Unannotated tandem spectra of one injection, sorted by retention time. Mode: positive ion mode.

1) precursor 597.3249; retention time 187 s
[518.1812,14%]
[502.7549,17%]
[482.2621,18%]
[472.3078,15%]
[427.7047,14%]
[395.2641,15%]
[383.1932,27%]
[370.2155,21%]
[369.2090,41%]
[365.1826,17%]
[255.1541,24%]
[254.1509,100%]
[229.1271,15%]
[226.1536,35%]
[215.1386,18%]
[213.1597,20%]
[211.1091,25%]
[173.1270,16%]
[155.0812,38%]
[136.0766,24%]
[129.1014,15%]
[97.0453,14%]

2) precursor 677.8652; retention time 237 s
[581.3379,16%]
[580.8127,15%]
[569.0547,15%]
[515.2532,14%]
[487.2457,13%]
[470.2495,12%]
[414.1817,15%]
[398.2336,23%]
[372.1955,41%]
[371.1949,100%]
[345.0232,12%]
[282.1443,15%]
[274.1400,48%]
[272.9682,14%]
[260.1468,12%]
[241.0253,13%]
[235.0939,13%]
[227.1799,13%]
[191.0692,13%]
[186.1121,12%]
[157.0842,13%]
[116.0719,13%]

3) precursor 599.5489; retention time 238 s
[599.5475,100%]
[568.2772,6%]
[562.2187,6%]
[506.1075,6%]
[486.4211,6%]
[462.2190,6%]
[460.4045,8%]
[450.1577,6%]
[428.9223,6%]
[421.5107,7%]
[399.3807,7%]
[358.1759,6%]
[345.8765,8%]
[343.0138,6%]
[280.9469,6%]
[200.1061,7%]
[199.1820,6%]
[166.0887,9%]
[159.0885,6%]
[140.1445,13%]
[131.1161,6%]
[120.0834,9%]

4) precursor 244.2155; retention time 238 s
[227.1016,42%]
[205.0172,42%]
[201.1703,48%]
[200.1032,42%]
[198.1398,38%]
[198.0922,37%]
[186.0903,49%]
[185.1668,37%]
[184.0865,39%]
[166.0067,41%]
[161.0779,48%]
[160.9896,42%]
[159.0699,100%]
[159.0083,55%]
[158.0623,48%]
[143.1190,58%]
[140.1436,48%]
[129.0711,56%]
[122.1083,43%]
[116.0034,48%]
[112.0218,38%]
[110.0988,57%]

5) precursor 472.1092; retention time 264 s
[441.3271,9%]
[435.2971,10%]
[352.0248,12%]
[314.1410,9%]
[313.0568,12%]
[291.1255,11%]
[289.0298,9%]
[273.0497,10%]
[265.0601,11%]
[262.9140,10%]
[252.8625,9%]
[249.0610,11%]
[248.0503,36%]
[247.0470,100%]
[244.1300,9%]
[229.1397,10%]
[226.9844,10%]
[218.1067,10%]
[190.1659,11%]
[183.1138,10%]
[149.0089,10%]
[111.0476,11%]

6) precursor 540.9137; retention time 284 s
[540.9165,39%]
[538.9117,19%]
[459.9467,11%]
[382.0321,13%]
[381.0302,57%]
[380.0358,14%]
[379.0333,46%]
[355.9464,16%]
[354.9444,63%]
[353.9501,11%]
[352.9480,100%]
[349.2039,8%]
[274.0277,8%]
[212.0725,11%]
[210.0665,26%]
[202.9506,10%]
[200.9898,8%]
[200.9548,15%]
[183.0790,8%]
[154.0017,8%]
[153.0027,13%]
[150.9731,15%]

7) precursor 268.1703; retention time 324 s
[225.1124,7%]
[224.1082,20%]
[211.0970,14%]
[210.0919,39%]
[199.0985,12%]
[198.0922,15%]
[197.0822,11%]
[196.0755,9%]
[191.0609,7%]
[186.0904,17%]
[185.0820,69%]
[184.0754,100%]
[183.0682,28%]
[180.1033,6%]
[173.0822,10%]
[172.0746,18%]
[169.0839,6%]
[168.0788,19%]
[160.0696,11%]
[159.0678,94%]
[156.0786,8%]
[104.0636,6%]

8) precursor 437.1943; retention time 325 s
[437.1966,100%]
[355.2307,11%]
[340.1445,10%]
[340.0602,13%]
[337.2082,12%]
[321.2557,11%]
[308.1947,10%]
[303.1226,28%]
[297.3005,12%]
[294.2852,13%]
[293.2087,12%]
[291.1599,10%]
[266.1928,11%]
[257.1513,12%]
[237.1372,10%]
[216.0248,10%]
[214.9158,11%]
[191.0306,12%]
[189.0412,10%]
[187.1194,10%]
[133.0671,12%]
[129.1361,11%]

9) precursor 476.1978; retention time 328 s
[417.1631,11%]
[399.2414,8%]
[355.2159,48%]
[341.1975,9%]
[339.2089,7%]
[338.2076,32%]
[337.2051,100%]
[319.1937,25%]
[283.1198,9%]
[249.9915,13%]
[247.0803,7%]
[231.9798,24%]
[215.0092,12%]
[212.0964,9%]
[209.0871,7%]
[194.9988,7%]
[190.9509,7%]
[173.9963,10%]
[173.0955,7%]
[172.9374,7%]
[136.9200,7%]
[124.0178,9%]

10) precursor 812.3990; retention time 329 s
[439.1613,6%]
[437.1923,15%]
[436.1776,15%]
[435.1751,30%]
[424.3850,6%]
[423.1777,9%]
[419.1535,6%]
[418.1649,18%]
[417.1636,37%]
[416.8027,7%]
[401.1931,9%]
[396.2428,8%]
[305.2344,6%]
[304.2346,28%]
[303.2293,100%]
[300.2738,6%]
[299.2787,8%]
[298.2780,20%]
[281.2444,7%]
[263.1367,6%]
[125.1382,7%]
[76.0579,6%]

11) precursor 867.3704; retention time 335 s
[768.4943,4%]
[767.0402,4%]
[692.9448,4%]
[455.1711,5%]
[454.2745,4%]
[454.1698,37%]
[453.2911,4%]
[453.1650,100%]
[442.2427,4%]
[438.1872,4%]
[437.2003,11%]
[432.2383,5%]
[426.2545,4%]
[403.1034,4%]
[369.3326,4%]
[337.2362,5%]
[312.2546,4%]
[311.3713,4%]
[284.8819,6%]
[152.9782,4%]
[135.0047,4%]
[133.0831,4%]

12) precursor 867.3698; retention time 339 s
[746.2194,4%]
[456.9005,4%]
[456.1696,6%]
[455.5037,3%]
[455.1727,12%]
[454.2404,6%]
[454.1707,37%]
[453.2411,9%]
[453.1675,100%]
[453.0380,4%]
[451.4317,4%]
[437.1960,4%]
[407.1961,5%]
[395.1964,3%]
[388.4368,4%]
[369.8063,5%]
[311.2664,4%]
[297.2454,4%]
[235.0906,4%]
[229.0857,4%]
[228.0760,5%]
[203.0607,4%]

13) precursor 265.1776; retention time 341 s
[224.1085,10%]
[212.1078,12%]
[211.0990,18%]
[210.0909,100%]
[200.9897,4%]
[198.0920,11%]
[197.0831,10%]
[196.0760,37%]
[184.0758,16%]
[183.0914,4%]
[183.0676,45%]
[177.0413,10%]
[167.0762,5%]
[160.0752,6%]
[160.0388,4%]
[159.0674,37%]
[158.0561,10%]
[156.0808,7%]
[154.0642,4%]
[146.0668,4%]
[145.0538,7%]
[87.0204,4%]

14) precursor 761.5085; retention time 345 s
[702.2109,8%]
[520.2823,8%]
[453.0890,10%]
[441.2442,7%]
[438.1993,25%]
[437.1937,100%]
[409.0998,8%]
[354.4049,9%]
[351.3207,8%]
[348.3034,17%]
[347.2972,24%]
[311.2485,8%]
[307.3367,8%]
[300.3482,8%]
[295.1485,8%]
[256.0940,9%]
[254.2333,8%]
[253.1379,9%]
[233.1715,8%]
[164.9250,7%]
[164.0149,9%]
[116.0675,8%]

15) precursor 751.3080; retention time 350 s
[689.3478,11%]
[637.9224,11%]
[440.1964,10%]
[438.1947,39%]
[437.1938,100%]
[426.1768,15%]
[421.3524,10%]
[403.1874,13%]
[341.2629,10%]
[339.3334,15%]
[339.1031,9%]
[338.1094,16%]
[337.2397,12%]
[337.1063,46%]
[335.2182,9%]
[333.2003,11%]
[312.9554,9%]
[311.2603,11%]
[283.1401,10%]
[263.0435,10%]
[214.9569,10%]
[168.1031,10%]

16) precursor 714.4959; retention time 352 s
[578.5246,2%]
[577.5100,2%]
[438.1950,3%]
[437.2917,2%]
[437.1992,4%]
[415.2018,2%]
[403.2669,2%]
[302.3011,2%]
[301.2907,7%]
[300.2899,12%]
[284.2804,5%]
[283.2852,39%]
[282.2794,100%]
[265.2614,2%]
[264.2669,2%]
[252.2689,4%]
[211.2090,3%]
[142.9121,3%]
[133.0693,3%]
[119.0863,3%]

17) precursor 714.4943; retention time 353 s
[576.3419,3%]
[557.1304,3%]
[437.1920,7%]
[337.2618,3%]
[302.3099,3%]
[301.2947,4%]
[300.2920,13%]
[300.1313,3%]
[298.2163,3%]
[293.1712,3%]
[284.2891,3%]
[283.2828,18%]
[282.2798,100%]
[276.7446,3%]
[264.2666,3%]
[253.2737,3%]
[252.2677,7%]
[233.0714,3%]
[211.2046,6%]
[209.9072,3%]
[184.0717,3%]
[139.1096,3%]

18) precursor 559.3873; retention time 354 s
[542.2779,6%]
[476.2338,6%]
[355.1950,5%]
[304.1600,7%]
[292.1679,10%]
[290.2036,8%]
[289.1989,17%]
[288.1966,100%]
[288.1536,7%]
[283.3139,7%]
[283.2838,7%]
[282.2823,13%]
[274.2071,10%]
[273.2033,14%]
[272.2019,95%]
[271.8394,6%]
[271.1864,14%]
[270.1838,64%]
[184.0799,7%]
[160.9643,6%]
[139.0604,6%]
[130.0802,6%]

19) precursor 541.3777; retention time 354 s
[451.4743,2%]
[437.1897,3%]
[337.2662,2%]
[305.2550,2%]
[304.0872,2%]
[282.2816,3%]
[280.8635,2%]
[275.9548,2%]
[274.2069,3%]
[273.2065,13%]
[272.2002,100%]
[271.7620,2%]
[271.1872,9%]
[270.2555,2%]
[270.1845,93%]
[200.1116,2%]
[187.0596,2%]
[184.0740,7%]
[129.1320,2%]
[129.1049,3%]

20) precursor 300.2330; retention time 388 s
[300.2307,100%]
[298.3466,15%]
[298.2173,51%]
[290.8341,10%]
[265.0069,8%]
[221.8865,8%]
[212.1059,11%]
[189.1613,9%]
[186.2311,8%]
[185.0831,27%]
[184.0747,47%]
[173.1006,10%]
[173.0792,8%]
[172.0777,18%]
[170.0621,9%]
[168.0816,12%]
[161.1357,8%]
[159.0665,46%]
[130.0777,10%]
[107.8494,8%]
[107.0870,12%]
[93.0763,10%]

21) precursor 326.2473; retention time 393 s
[326.2475,100%]
[324.2397,17%]
[284.1944,12%]
[282.1006,11%]
[268.1648,12%]
[264.2735,18%]
[245.1562,14%]
[242.1539,12%]
[223.2358,12%]
[198.0878,13%]
[186.0874,15%]
[184.0772,11%]
[173.0819,29%]
[172.0733,28%]
[171.0110,19%]
[137.0046,19%]
[131.0864,12%]
[123.0832,11%]
[123.0391,14%]
[121.1021,11%]
[121.0102,14%]
[93.0744,18%]

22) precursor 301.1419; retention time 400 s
[283.1600,32%]
[230.9882,28%]
[216.0072,29%]
[215.1433,33%]
[201.1200,30%]
[193.9621,31%]
[190.9619,47%]
[190.2374,33%]
[187.8487,33%]
[185.0812,32%]
[184.0755,44%]
[172.0773,100%]
[163.1506,35%]
[160.0677,30%]
[159.0680,63%]
[154.9448,29%]
[144.0931,31%]
[136.9277,42%]
[135.1156,28%]
[131.0022,31%]
[109.1020,33%]
[105.0722,36%]

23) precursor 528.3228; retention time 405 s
[528.3208,45%]
[465.2366,5%]
[391.7701,5%]
[383.2628,9%]
[382.2630,17%]
[381.3474,5%]
[381.2608,54%]
[359.1998,7%]
[358.1927,28%]
[357.1879,62%]
[270.3200,5%]
[229.1405,6%]
[213.1305,5%]
[212.1351,10%]
[211.1304,100%]
[187.0555,12%]
[184.0719,13%]
[172.1405,5%]
[169.0453,15%]
[154.1309,5%]
[135.1171,5%]
[133.0836,10%]

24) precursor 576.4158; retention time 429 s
[576.4179,100%]
[563.0716,15%]
[527.5162,18%]
[520.6813,15%]
[497.3669,16%]
[494.2731,15%]
[477.2144,18%]
[464.3193,15%]
[385.1686,14%]
[380.1914,15%]
[347.2935,14%]
[333.1202,16%]
[331.2219,17%]
[321.2403,31%]
[309.2003,18%]
[295.2304,16%]
[226.0829,19%]
[194.1532,15%]
[188.1021,17%]
[184.0712,15%]
[176.1450,16%]
[135.0924,14%]

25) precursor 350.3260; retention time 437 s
[319.1995,10%]
[265.2693,21%]
[264.2694,74%]
[230.1671,14%]
[230.1460,19%]
[210.0943,10%]
[206.1485,11%]
[198.1032,14%]
[186.0901,10%]
[185.0756,19%]
[184.0735,100%]
[181.1022,11%]
[173.0798,11%]
[171.0148,11%]
[166.0680,11%]
[159.0959,13%]
[151.0981,28%]
[145.0659,15%]
[133.0991,10%]
[125.0009,30%]
[107.0705,11%]
[107.0541,12%]

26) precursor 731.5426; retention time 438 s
[590.4132,12%]
[543.4956,17%]
[490.7396,12%]
[424.2703,12%]
[402.2827,16%]
[401.2647,12%]
[383.2205,12%]
[380.2921,12%]
[377.3287,13%]
[377.2687,46%]
[377.2051,12%]
[375.9129,12%]
[375.3081,12%]
[361.2034,13%]
[349.2373,12%]
[335.3223,12%]
[293.1711,14%]
[199.1229,11%]
[184.0740,100%]
[175.0966,12%]
[173.0579,34%]
[157.0890,12%]

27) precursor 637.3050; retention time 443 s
[637.3091,22%]
[634.4818,12%]
[582.2416,35%]
[581.3456,12%]
[581.2441,100%]
[527.1917,18%]
[525.1877,26%]
[431.0154,11%]
[393.0856,42%]
[380.7688,11%]
[380.2802,11%]
[347.1821,11%]
[337.0264,12%]
[329.2241,11%]
[317.2560,11%]
[307.2597,13%]
[307.2214,11%]
[305.2430,12%]
[305.2097,18%]
[185.0800,10%]
[184.0751,18%]
[133.1036,13%]

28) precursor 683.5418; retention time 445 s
[617.3107,5%]
[609.3948,6%]
[589.4279,11%]
[470.4124,5%]
[410.2943,6%]
[380.2780,8%]
[357.1603,6%]
[355.2715,13%]
[354.2690,30%]
[353.2648,100%]
[353.2064,8%]
[351.2444,6%]
[351.1564,5%]
[350.2333,5%]
[334.2746,6%]
[315.2024,6%]
[285.1332,5%]
[206.0599,5%]
[203.1115,6%]
[200.1029,6%]
[99.0507,7%]
[79.9959,6%]

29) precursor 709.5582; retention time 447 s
[688.5772,8%]
[400.2708,7%]
[380.2860,20%]
[379.3339,11%]
[379.2827,83%]
[378.3218,8%]
[377.2620,16%]
[377.2014,6%]
[354.3174,6%]
[354.2744,25%]
[353.2657,76%]
[331.2111,6%]
[325.1973,6%]
[292.2019,6%]
[222.1443,6%]
[199.1791,10%]
[186.0788,17%]
[185.0776,27%]
[184.0742,100%]
[179.0377,7%]
[163.1469,6%]
[125.0004,6%]

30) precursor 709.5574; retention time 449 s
[508.6503,6%]
[422.3074,6%]
[415.2459,5%]
[387.2899,6%]
[381.2915,6%]
[380.2830,30%]
[379.2818,89%]
[377.2554,6%]
[355.2707,5%]
[354.2688,24%]
[353.2676,100%]
[267.2639,5%]
[266.1829,6%]
[199.0557,5%]
[187.0858,5%]
[186.0788,16%]
[185.0769,33%]
[184.0738,85%]
[178.1266,8%]
[125.0315,5%]
[115.1080,5%]
[67.0923,7%]

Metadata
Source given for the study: Pseudomonas aeruginosa group
Mass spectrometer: maXis
Study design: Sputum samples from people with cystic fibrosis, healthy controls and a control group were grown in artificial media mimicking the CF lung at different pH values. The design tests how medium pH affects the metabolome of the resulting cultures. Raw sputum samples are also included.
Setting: pH 6.5
Health: cystic fibrosis
Material: sputum culture in artificial CF medium
Study: WinCF pH Experiments
Keywords: cystic fibrosis
